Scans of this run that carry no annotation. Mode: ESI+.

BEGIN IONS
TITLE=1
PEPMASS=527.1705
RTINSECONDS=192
525.2894 100
527.1781 26
283.1531 18
337.0976 17
293.1257 14
192.2146 13
385.1282 13
211.0861 13
248.1106 12
271.0850 12
END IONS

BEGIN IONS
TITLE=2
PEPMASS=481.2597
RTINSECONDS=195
481.2586 100
337.1080 13
293.0462 5
135.0813 4
151.0383 4
121.0331 4
147.0804 4
456.9697 4
268.1602 4
394.6734 3
END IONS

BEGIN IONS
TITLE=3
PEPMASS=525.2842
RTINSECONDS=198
525.2852 100
337.1015 81
338.1078 15
281.1329 11
267.1533 11
245.0845 10
177.0908 9
181.0491 9
331.1078 9
295.9142 8
END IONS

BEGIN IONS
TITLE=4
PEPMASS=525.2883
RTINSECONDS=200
525.2864 100
337.1032 22
338.1077 15
181.0487 7
267.1642 7
283.1497 6
201.0757 6
338.9846 6
440.1067 6
479.2406 5
END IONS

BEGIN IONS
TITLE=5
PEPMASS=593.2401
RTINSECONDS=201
337.1011 100
281.1326 41
365.1314 36
366.1396 29
251.1286 22
283.1496 18
279.1172 15
365.0798 13
133.0895 12
336.9893 12
END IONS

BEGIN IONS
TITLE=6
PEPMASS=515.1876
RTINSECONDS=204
515.1904 100
267.1575 34
181.0524 13
367.0993 12
365.1410 11
266.0774 10
236.0695 10
199.0081 9
513.1706 8
217.1272 8
END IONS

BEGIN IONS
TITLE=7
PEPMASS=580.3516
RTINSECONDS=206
337.1025 100
267.1586 45
265.1402 27
338.1047 25
207.0972 14
167.0695 11
365.1367 11
265.1046 7
525.2840 6
249.1069 6
END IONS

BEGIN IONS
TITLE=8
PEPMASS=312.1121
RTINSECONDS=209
149.0596 100
105.0340 35
181.0488 14
159.0784 12
225.0917 11
191.0849 10
277.1222 9
249.1164 9
249.0887 8
187.0752 8
END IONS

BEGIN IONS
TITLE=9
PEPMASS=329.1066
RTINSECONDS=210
149.0596 100
211.0766 23
105.0331 22
277.1215 14
249.1235 14
237.0872 12
219.1029 10
235.0740 9
259.1060 9
249.0919 8
END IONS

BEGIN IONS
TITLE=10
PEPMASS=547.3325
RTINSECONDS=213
337.1032 100
338.1046 22
233.0809 15
545.1957 9
265.1382 8
234.0850 6
365.1327 5
401.1571 4
402.1622 4
90.0649 4
END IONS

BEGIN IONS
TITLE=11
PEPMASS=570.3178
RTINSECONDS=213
570.3207 100
249.1128 35
337.1085 30
253.1399 21
338.1039 14
255.1204 12
311.1458 11
181.0497 11
268.0734 10
365.1330 10
END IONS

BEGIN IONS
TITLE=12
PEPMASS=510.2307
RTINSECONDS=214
267.1541 100
277.1219 60
237.0901 40
211.0737 35
278.1326 33
181.0517 31
251.1192 24
295.1322 19
253.0814 18
155.0680 16
END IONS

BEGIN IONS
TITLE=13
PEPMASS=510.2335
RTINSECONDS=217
267.1560 100
295.1318 11
268.1600 10
277.1203 10
211.0757 4
237.0912 4
278.1254 4
253.0867 4
265.1414 2
249.0926 2
END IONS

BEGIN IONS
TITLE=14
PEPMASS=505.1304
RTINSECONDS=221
505.1264 100
267.1569 48
151.1093 13
219.1004 10
268.1617 10
317.1252 6
206.0163 6
291.1328 6
135.1176 6
293.1380 6
END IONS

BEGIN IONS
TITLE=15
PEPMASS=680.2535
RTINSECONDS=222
365.1352 100
337.1038 45
366.1393 28
338.1083 11
367.1399 2
END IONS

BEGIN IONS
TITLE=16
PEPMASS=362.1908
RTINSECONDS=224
163.0756 100
105.0344 68
181.0496 26
137.0595 16
164.0803 15
215.0232 10
362.1908 10
189.0509 7
133.0833 6
181.0795 6
END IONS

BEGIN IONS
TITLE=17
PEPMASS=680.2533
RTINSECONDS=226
365.1349 100
337.1036 44
366.1365 25
338.1053 8
367.1364 3
END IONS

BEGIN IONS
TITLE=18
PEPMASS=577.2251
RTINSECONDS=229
265.1373 100
337.1041 80
577.2195 61
365.1367 59
261.1109 32
338.1081 19
366.1393 18
267.1511 12
266.1482 10
575.2288 7
END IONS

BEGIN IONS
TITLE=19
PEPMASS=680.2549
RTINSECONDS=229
365.1352 100
337.1037 49
366.1385 23
338.1039 8
367.1396 4
339.1143 2
END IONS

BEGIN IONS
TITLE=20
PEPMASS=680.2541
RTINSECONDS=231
365.1357 100
337.1034 45
366.1373 23
338.1074 9
367.1410 6
243.0992 3
339.1174 2
END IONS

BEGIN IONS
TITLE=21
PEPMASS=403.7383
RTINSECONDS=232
272.1513 100
233.0809 17
167.0654 16
99.0428 14
275.1148 13
181.0522 13
247.0926 12
273.1074 12
295.0482 11
251.0938 10
END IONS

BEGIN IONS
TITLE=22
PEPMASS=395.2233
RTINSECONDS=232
181.0505 100
249.1060 97
167.0697 83
151.0768 79
247.0853 74
231.1072 58
199.0512 57
269.0627 56
393.1803 56
283.1004 56
END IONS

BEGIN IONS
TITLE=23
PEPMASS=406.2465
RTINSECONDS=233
272.1510 100
273.1519 36
167.0697 21
241.1234 9
275.1516 9
80.0558 8
304.1177 8
257.0404 8
273.0915 7
387.1356 7
END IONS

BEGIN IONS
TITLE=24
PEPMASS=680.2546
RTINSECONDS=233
365.1348 100
337.1043 50
366.1376 19
338.1045 12
365.1873 3
367.1366 3
339.1050 2
END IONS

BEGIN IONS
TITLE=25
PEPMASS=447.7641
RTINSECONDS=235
133.0865 100
177.1132 57
283.1739 41
245.0681 39
445.1806 33
89.0573 30
263.0786 26
425.2131 23
188.1018 22
446.1733 19
END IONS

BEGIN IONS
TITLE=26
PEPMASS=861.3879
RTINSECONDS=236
861.3897 100
337.0984 8
655.6512 8
600.8552 7
696.6656 7
602.0502 7
495.7741 6
858.3344 6
81.0322 6
133.0630 6
END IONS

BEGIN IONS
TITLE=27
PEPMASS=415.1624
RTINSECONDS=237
245.0683 100
263.0802 69
227.0590 46
209.0479 17
246.0724 10
207.0524 9
189.0446 9
264.0813 8
229.0944 7
107.0512 5
END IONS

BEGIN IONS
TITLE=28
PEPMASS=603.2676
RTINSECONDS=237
415.1619 100
263.0794 77
245.0684 27
416.1637 22
227.0590 15
281.0900 11
264.0811 7
433.1731 5
337.1042 5
399.1785 4
END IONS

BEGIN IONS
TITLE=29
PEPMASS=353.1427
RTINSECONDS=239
107.0490 100
291.0893 60
158.9968 58
351.2048 27
351.1786 26
268.0978 24
259.0902 21
177.0073 17
225.0420 16
185.0475 16
END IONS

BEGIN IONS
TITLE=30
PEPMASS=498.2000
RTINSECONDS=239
107.0495 100
268.0957 79
281.1537 50
187.1112 48
498.1999 44
259.0901 35
133.0645 25
417.1714 17
147.0809 13
282.1582 13
END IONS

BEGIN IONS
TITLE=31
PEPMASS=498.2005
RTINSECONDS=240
107.0494 100
268.0949 65
281.1529 55
187.1118 49
498.2013 35
133.0653 25
282.1540 16
299.1631 13
259.0884 13
417.1735 11
END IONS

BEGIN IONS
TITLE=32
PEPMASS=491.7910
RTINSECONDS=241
133.0854 100
177.1103 75
221.1358 45
89.0614 37
283.1698 25
107.0497 25
297.1422 21
233.0747 21
327.1986 20
144.0765 17
END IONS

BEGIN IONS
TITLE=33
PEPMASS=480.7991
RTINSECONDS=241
107.0501 100
187.1115 75
133.0635 50
147.0800 38
281.1522 30
133.0838 30
121.0667 21
137.0595 19
282.1514 14
177.1105 14
END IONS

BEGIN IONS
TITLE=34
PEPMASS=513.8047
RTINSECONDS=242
133.0883 100
177.1118 70
303.1193 39
166.0893 36
89.0573 33
221.1355 31
233.0769 31
188.1012 24
305.1332 23
217.1033 20
END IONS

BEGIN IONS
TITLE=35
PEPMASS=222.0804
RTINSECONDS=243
199.0440 100
105.0333 80
181.0370 35
200.0455 34
201.0429 22
150.0640 11
215.0209 10
183.0303 9
106.0367 9
207.0501 9
END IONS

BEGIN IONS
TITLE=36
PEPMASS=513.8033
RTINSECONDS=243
233.0770 100
133.0856 65
177.1152 24
305.1355 23
89.0586 22
221.1375 21
283.1734 19
234.0806 17
144.0775 13
283.0243 11
END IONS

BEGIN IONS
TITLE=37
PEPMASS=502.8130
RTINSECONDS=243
313.0577 100
295.0488 79
285.0644 45
233.0788 35
267.0535 27
459.1299 11
215.0217 9
299.0412 9
295.1510 9
296.0511 8
END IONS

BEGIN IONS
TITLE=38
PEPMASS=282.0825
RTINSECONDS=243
215.0214 100
200.0432 49
201.0431 44
105.0340 22
233.0309 21
178.9990 20
199.0443 19
147.0811 18
125.0574 17
149.0569 17
END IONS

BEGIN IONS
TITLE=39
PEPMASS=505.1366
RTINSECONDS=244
285.0627 100
295.0482 84
215.0218 82
267.0518 72
313.0577 61
197.0111 34
249.0427 28
160.9897 16
179.0022 15
286.0667 15
END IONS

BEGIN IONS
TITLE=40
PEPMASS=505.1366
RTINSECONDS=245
285.0636 100
295.0480 92
313.0580 68
215.0220 68
267.0530 61
197.0125 34
249.0431 29
160.9902 21
286.0660 21
179.0008 20
END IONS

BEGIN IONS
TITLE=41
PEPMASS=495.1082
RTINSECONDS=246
285.0639 100
267.0525 71
215.0225 68
303.0285 33
197.0128 26
181.0469 24
179.0002 22
160.9902 16
286.0653 13
285.0192 12
END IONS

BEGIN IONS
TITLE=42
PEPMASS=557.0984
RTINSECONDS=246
365.0211 100
347.0109 56
285.0637 29
267.0531 26
249.0423 11
366.0273 9
133.0873 7
367.0222 7
286.0645 5
348.0042 5
END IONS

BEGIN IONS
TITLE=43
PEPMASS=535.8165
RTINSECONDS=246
133.0865 100
177.1106 96
323.1421 81
144.0763 57
233.0748 56
283.1733 52
181.0501 48
221.1373 47
325.1497 47
323.0871 45
END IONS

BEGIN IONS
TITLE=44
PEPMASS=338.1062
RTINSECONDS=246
215.0210 100
105.0336 68
197.0105 43
285.0638 22
179.0020 22
181.0378 20
199.0433 19
207.0539 16
216.0233 14
225.0619 14
END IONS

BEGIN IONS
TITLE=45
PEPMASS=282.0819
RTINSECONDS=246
215.0230 100
105.0330 85
200.0480 55
201.0425 51
197.0107 43
160.9908 41
207.0496 23
181.0354 22
253.0808 17
227.0550 16
END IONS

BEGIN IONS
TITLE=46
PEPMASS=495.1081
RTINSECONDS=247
285.0652 100
215.0216 64
267.0515 59
279.1364 54
151.0375 50
303.0294 31
297.1477 31
197.0113 26
237.0920 24
160.9907 20
END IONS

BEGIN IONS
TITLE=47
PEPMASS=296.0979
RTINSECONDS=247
215.0226 100
197.0112 49
237.0907 40
211.0743 29
179.0012 27
199.0758 23
279.1366 21
223.0770 19
195.0811 11
216.0277 11
END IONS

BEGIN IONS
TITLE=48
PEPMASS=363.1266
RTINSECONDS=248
105.0341 100
186.0596 53
163.0744 50
215.0212 50
353.1007 50
285.0674 38
223.0736 35
168.0481 33
267.0564 26
207.0499 23
END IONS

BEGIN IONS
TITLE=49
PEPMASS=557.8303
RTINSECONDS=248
365.0199 100
133.0869 56
177.1096 39
515.1544 29
347.0110 26
337.1067 22
351.1787 18
338.1096 13
89.0603 11
366.0250 9
END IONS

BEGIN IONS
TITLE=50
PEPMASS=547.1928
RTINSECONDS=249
337.1033 100
338.1065 22
233.0787 12
END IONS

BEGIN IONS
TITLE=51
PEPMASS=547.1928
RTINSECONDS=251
337.1030 100
338.1082 21
233.0768 12
339.1109 3
234.0842 2
END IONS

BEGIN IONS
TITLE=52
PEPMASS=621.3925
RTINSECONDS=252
277.1048 100
133.0859 87
305.1330 61
365.1329 57
337.1058 49
278.1051 36
279.1592 27
283.1782 24
327.2077 22
177.1111 21
END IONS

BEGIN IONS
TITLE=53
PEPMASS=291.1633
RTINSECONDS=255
193.0915 100
194.0930 22
209.0703 14
195.0898 12
157.0712 8
231.1062 7
291.1607 7
273.1544 6
177.0790 5
176.0817 5
END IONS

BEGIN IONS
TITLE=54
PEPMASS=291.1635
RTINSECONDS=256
193.0921 100
175.0803 21
194.0925 20
209.0689 14
195.0920 14
273.1569 10
197.0112 6
192.0638 6
139.0635 5
274.1550 5
END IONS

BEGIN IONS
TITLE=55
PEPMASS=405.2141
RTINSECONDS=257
209.0690 100
191.0603 36
227.0756 19
149.0636 16
308.1407 15
267.1572 15
165.0573 14
405.2170 14
173.0516 14
233.0767 12
END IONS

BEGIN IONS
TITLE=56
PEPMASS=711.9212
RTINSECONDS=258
188.1050 100
366.1389 73
177.1114 70
365.1314 63
337.1019 55
89.0614 55
233.0793 51
265.1631 51
711.9313 48
133.0893 46
END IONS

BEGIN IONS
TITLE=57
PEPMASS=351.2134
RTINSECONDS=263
351.2135 100
333.1967 15
349.1891 7
203.0972 6
199.0477 5
231.0650 4
232.9714 4
131.0327 4
143.0688 4
97.9966 3
END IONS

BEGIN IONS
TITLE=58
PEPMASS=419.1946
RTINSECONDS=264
247.0834 100
233.0757 44
265.0954 34
215.0252 27
229.0717 27
149.0596 19
248.0991 19
219.0895 17
183.0715 16
179.0007 16
END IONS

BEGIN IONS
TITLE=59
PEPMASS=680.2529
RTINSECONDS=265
365.1341 100
337.1033 44
366.1388 20
338.1055 10
367.1439 3
633.2174 2
365.1851 2
END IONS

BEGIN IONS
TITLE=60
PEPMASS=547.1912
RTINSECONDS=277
337.1038 100
233.0771 15
338.1078 13
339.1127 3
234.0808 3
END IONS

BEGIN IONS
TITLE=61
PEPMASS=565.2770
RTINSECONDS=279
337.1033 100
338.1068 31
251.1581 16
233.0766 6
563.3236 6
251.1282 4
339.1265 4
339.1083 3
149.0610 3
365.1356 3
END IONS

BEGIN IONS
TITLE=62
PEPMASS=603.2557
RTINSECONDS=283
365.1346 100
261.1094 20
366.1357 18
367.1475 3
243.0947 2
262.1183 2
END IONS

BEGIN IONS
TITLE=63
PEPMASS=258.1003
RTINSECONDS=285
105.0339 100
163.0745 40
215.0216 27
106.0361 13
164.0836 10
160.9879 8
197.0155 7
203.0623 6
179.0023 5
179.0968 5
END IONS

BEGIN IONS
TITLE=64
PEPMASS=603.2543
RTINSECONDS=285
365.1344 100
366.1378 18
261.1097 15
291.1567 4
365.1844 4
367.1422 4
243.0943 3
105.0332 3
161.0936 3
337.1082 2
END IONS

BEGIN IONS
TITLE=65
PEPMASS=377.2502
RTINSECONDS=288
215.0212 100
258.1006 47
105.0331 40
197.0134 27
179.0011 22
160.9915 20
295.0847 20
313.0953 17
277.0781 13
191.0587 13
END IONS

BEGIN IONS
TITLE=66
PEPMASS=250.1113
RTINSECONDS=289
105.0340 100
199.0444 81
239.0740 75
221.0643 45
135.0507 27
201.0444 23
163.0753 19
240.0773 19
181.0329 19
200.0455 18
END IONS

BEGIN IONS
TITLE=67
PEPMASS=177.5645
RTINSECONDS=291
105.0331 100
151.0285 41
133.0204 18
91.0565 15
163.0241 13
162.1288 8
105.0555 8
112.9921 8
152.0196 7
169.0362 7
END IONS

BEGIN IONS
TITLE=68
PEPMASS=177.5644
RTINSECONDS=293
105.0335 100
112.9920 29
167.0218 26
91.0551 22
160.9890 13
79.0559 12
149.0164 10
77.0435 10
169.0393 9
115.0051 8
END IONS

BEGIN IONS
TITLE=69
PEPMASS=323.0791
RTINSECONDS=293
215.0228 100
197.0134 30
179.0025 23
160.9875 21
202.0197 12
107.0895 8
129.0261 8
184.0081 7
105.0316 7
233.0345 7
END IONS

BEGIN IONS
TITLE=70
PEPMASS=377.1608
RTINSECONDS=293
258.1009 100
215.0216 61
295.0832 55
197.0831 37
313.0950 35
209.0659 21
105.0337 20
277.0727 19
197.0108 14
255.0533 9
END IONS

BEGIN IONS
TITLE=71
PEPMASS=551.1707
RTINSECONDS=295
313.0950 100
331.0620 98
215.0222 91
295.0838 90
313.0508 29
197.0113 28
277.0762 27
333.0567 23
179.0006 20
255.0544 17
END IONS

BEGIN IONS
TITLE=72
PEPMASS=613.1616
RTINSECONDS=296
393.0533 100
375.0373 51
261.1101 29
375.1758 26
271.0147 25
295.0821 24
376.0450 22
394.0548 19
175.0726 16
395.0563 15
END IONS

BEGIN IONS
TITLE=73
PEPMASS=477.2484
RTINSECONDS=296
163.0754 100
105.0346 28
261.1071 21
239.1260 17
164.0813 13
215.0218 7
295.0833 5
106.0345 5
197.0097 5
475.2608 4
END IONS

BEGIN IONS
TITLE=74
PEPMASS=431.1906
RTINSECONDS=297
239.0753 100
199.0445 67
240.0781 33
222.0671 30
279.1023 28
221.0655 28
369.1877 22
261.1094 21
201.0452 21
287.1217 18
END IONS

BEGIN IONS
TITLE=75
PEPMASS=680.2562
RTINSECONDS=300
365.1339 100
337.1039 51
366.1375 24
338.1082 12
367.1495 5
443.2045 3
369.1973 3
363.1418 2
END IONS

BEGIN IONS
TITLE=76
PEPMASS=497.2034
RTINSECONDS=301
261.1090 100
259.0929 47
262.1107 11
497.1985 10
377.1565 7
437.1769 6
117.0720 4
317.1388 4
175.1124 4
157.1014 4
END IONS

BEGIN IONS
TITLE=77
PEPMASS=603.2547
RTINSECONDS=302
365.1355 100
261.1093 25
366.1389 20
259.0960 6
367.1372 6
337.1047 6
262.1147 5
243.0999 5
290.1403 3
242.9477 3
END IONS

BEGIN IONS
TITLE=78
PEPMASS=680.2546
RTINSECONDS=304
365.1344 100
337.1039 45
366.1390 21
338.1076 10
367.1392 6
END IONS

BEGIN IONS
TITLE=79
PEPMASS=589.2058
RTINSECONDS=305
337.1042 100
275.0856 26
338.1107 22
276.0904 11
351.2156 6
277.1796 5
509.1896 5
278.1470 5
365.1389 4
587.3356 4
END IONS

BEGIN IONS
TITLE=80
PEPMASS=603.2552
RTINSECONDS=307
365.1346 100
259.0950 26
366.1366 18
261.1094 16
367.1385 5
337.0978 4
149.0580 4
262.1101 4
243.1054 3
260.0984 3
END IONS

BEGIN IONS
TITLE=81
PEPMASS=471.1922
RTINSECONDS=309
261.1104 100
259.0909 65
233.0755 44
263.0771 44
471.1866 28
245.0703 21
227.0545 21
262.1160 18
301.0958 15
319.1012 13
END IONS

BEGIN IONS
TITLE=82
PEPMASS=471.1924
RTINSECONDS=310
261.1082 100
262.1097 21
245.0658 14
259.0919 14
233.0768 13
247.0700 7
263.1106 7
219.1001 7
243.0529 6
289.1062 6
END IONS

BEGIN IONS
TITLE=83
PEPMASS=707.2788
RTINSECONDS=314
365.1348 100
337.1041 13
366.1396 12
381.1369 6
262.1156 5
233.0889 5
149.0562 5
393.2313 5
129.0691 4
393.1225 4
END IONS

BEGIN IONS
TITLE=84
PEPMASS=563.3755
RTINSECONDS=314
563.3744 100
337.1027 28
561.3359 7
269.1213 5
338.0988 5
339.1089 5
261.1040 4
231.1082 4
325.1927 4
265.1312 4
END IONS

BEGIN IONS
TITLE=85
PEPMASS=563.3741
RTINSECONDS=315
563.3743 100
337.1026 12
261.1038 4
251.1325 3
163.0735 3
338.1082 2
249.1502 2
233.0768 2
447.2638 2
155.0994 2
END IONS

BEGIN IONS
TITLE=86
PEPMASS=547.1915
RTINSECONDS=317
337.1022 100
338.1063 18
233.0798 14
339.1157 4
335.1874 3
261.1075 3
306.0868 2
262.1412 2
234.0840 2
545.2648 2
END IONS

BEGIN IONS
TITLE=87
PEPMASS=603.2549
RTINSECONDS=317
365.1327 100
366.1377 21
261.1099 21
337.1056 14
410.0834 6
338.1093 5
323.0620 4
271.1942 4
95.0488 4
399.0748 4
END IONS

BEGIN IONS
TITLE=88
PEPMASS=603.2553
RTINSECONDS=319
365.1346 100
366.1409 20
261.1118 15
337.1040 8
251.1284 4
149.1361 3
262.1100 3
518.9375 3
587.8715 3
367.1281 3
END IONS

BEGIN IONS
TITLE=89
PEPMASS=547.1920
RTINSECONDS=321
337.1032 100
338.1072 18
233.0760 13
339.1180 3
356.3483 2
261.1055 2
END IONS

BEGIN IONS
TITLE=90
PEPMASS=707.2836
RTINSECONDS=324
365.1338 100
366.1386 31
337.1043 12
289.1726 6
294.8777 6
349.1811 5
393.1920 4
529.5401 4
209.1006 4
657.8571 4
END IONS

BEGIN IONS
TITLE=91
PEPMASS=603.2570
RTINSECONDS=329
365.1332 100
261.1097 60
366.1348 18
163.0795 9
183.1264 7
227.1406 6
259.0851 6
335.1988 6
262.1099 6
399.0611 6
END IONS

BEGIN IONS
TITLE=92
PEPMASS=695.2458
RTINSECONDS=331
353.0993 100
365.1346 96
354.1010 28
366.1378 18
337.1078 9
367.1369 4
355.1044 4
382.1058 4
381.1019 3
385.1542 3
END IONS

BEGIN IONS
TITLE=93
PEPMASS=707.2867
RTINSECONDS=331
365.1348 100
366.1324 18
353.0990 17
354.0963 7
164.9207 6
329.2040 6
261.1059 5
305.1353 5
255.0966 5
147.0775 5
END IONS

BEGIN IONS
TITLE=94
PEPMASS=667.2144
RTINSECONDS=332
353.0987 100
337.1030 57
354.1017 23
338.1056 9
609.2521 9
227.1420 4
355.1019 4
549.2299 3
489.2107 2
339.1094 2
END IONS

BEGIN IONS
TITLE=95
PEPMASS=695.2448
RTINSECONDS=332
365.1345 100
353.0979 79
366.1392 19
354.1015 18
337.1012 6
END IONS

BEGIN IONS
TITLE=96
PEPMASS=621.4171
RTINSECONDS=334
621.4177 100
353.0933 10
337.1043 9
365.1301 3
215.1287 3
417.2057 3
381.2313 3
284.0547 3
404.8070 3
454.1906 3
END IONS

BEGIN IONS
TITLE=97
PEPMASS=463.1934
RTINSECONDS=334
463.1904 100
217.0822 15
347.1119 13
233.0754 13
384.7129 11
209.1009 11
307.1492 10
249.0501 10
137.0533 8
314.1047 8
END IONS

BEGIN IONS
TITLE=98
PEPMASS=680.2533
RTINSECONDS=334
365.1354 100
337.1026 71
353.1003 32
366.1393 22
338.1032 11
354.1064 4
367.1394 3
END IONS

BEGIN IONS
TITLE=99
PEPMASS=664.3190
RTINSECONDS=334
353.0989 100
337.1041 49
338.1077 11
227.1417 11
354.1015 8
169.0999 4
287.1631 3
349.1820 2
209.1313 2
149.0564 2
END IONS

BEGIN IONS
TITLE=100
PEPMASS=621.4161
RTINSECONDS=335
621.4164 100
337.1038 12
365.1351 9
307.1909 4
381.1308 4
227.1262 4
307.1552 4
366.1444 4
540.0036 4
539.5958 4
END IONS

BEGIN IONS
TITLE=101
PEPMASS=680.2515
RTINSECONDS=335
365.1351 100
337.1028 52
366.1390 23
353.0964 10
338.1095 7
367.1385 5
END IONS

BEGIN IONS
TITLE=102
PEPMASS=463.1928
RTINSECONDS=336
463.1930 100
347.1070 29
275.0003 6
399.0604 6
149.0574 6
233.0789 4
239.1666 4
160.9904 4
279.0816 4
323.1743 3
END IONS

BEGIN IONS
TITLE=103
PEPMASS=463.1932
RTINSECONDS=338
463.1909 100
347.1100 32
243.0952 11
348.1094 5
159.1246 5
199.0449 5
285.8901 4
275.0084 4
233.0796 4
277.1436 4
END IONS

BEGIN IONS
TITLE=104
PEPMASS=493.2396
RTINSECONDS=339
493.2373 100
197.0485 10
115.0253 10
305.1479 9
317.1711 9
124.9984 8
180.1055 8
111.0837 8
164.0370 8
213.1017 8
END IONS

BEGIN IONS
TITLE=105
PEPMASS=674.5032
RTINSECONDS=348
365.1358 100
337.1032 34
163.0753 29
149.0623 24
366.1387 18
105.0341 18
253.1598 17
221.1466 15
117.0901 14
133.0932 13
END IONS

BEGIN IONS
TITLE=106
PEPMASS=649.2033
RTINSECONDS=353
337.1039 100
338.1067 15
335.0880 10
149.0587 3
336.0942 2
END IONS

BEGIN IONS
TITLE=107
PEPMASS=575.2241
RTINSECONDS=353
337.1018 100
261.1082 66
365.1344 37
338.1047 24
262.1126 11
335.0861 8
233.0761 6
279.1593 4
337.0635 3
355.0537 3
END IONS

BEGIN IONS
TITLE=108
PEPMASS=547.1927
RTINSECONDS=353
337.1028 100
338.1064 20
233.0789 12
335.0871 7
125.0965 5
301.1441 4
545.3611 3
171.1009 3
261.1057 3
337.2382 3
END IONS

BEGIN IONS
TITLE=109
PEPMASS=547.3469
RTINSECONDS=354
337.1026 100
338.1084 28
233.0779 14
189.1119 8
237.1143 6
387.2397 5
339.1029 5
97.1006 5
171.0996 5
388.2393 4
END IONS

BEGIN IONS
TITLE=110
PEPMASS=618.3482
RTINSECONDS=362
337.1023 100
307.0906 45
227.1329 21
307.2208 20
307.1891 17
303.1215 16
379.1153 16
365.1296 16
380.1172 15
261.1111 15
END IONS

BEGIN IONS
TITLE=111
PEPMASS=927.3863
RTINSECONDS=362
927.3807 100
923.0056 36
924.0065 15
337.1067 11
867.3371 11
867.3878 9
427.2260 6
923.0661 6
419.2477 5
123.0775 5
END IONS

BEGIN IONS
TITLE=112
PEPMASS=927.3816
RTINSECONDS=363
927.3835 100
867.3600 19
923.0099 14
924.0213 6
248.1435 5
868.3508 4
233.0790 4
517.3096 3
525.3320 3
159.0785 3
END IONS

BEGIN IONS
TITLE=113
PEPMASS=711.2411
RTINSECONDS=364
365.1340 100
365.0974 41
366.1374 34
217.0453 34
369.0937 28
149.0589 11
651.2612 6
367.1359 5
370.0972 5
365.2328 5
END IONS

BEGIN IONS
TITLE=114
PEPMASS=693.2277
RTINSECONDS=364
337.1025 100
338.1060 20
379.1138 13
365.1304 9
381.1284 5
181.0457 5
380.1072 4
149.0600 4
217.0448 4
349.1983 3
END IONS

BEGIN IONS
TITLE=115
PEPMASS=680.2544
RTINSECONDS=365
365.1343 100
337.1023 51
366.1383 19
338.1088 11
437.1923 8
217.0463 4
366.0989 4
339.1088 4
367.1392 3
369.0975 3
END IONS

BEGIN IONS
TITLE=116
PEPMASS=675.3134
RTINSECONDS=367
437.1932 100
365.1339 76
337.0998 28
438.1939 24
163.0737 13
149.0607 7
439.2006 4
331.1826 4
333.2103 3
281.1367 3
END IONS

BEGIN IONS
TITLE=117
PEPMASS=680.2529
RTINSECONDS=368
365.1348 100
337.1031 65
366.1367 28
338.1062 13
339.1118 3
367.1411 3
149.0613 3
437.1915 3
341.1915 3
677.4459 2
END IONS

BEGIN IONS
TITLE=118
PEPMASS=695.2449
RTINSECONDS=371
381.1289 100
337.1026 26
382.1328 23
338.1049 7
383.1348 3
365.1338 3
END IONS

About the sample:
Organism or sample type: Homo sapiens
Instrument: maXis
Study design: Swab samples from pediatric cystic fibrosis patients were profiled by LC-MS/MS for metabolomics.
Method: maXis LC-MS/MS
Clinical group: pediatric cystic fibrosis
Title: Pediatric CF samples
Accession: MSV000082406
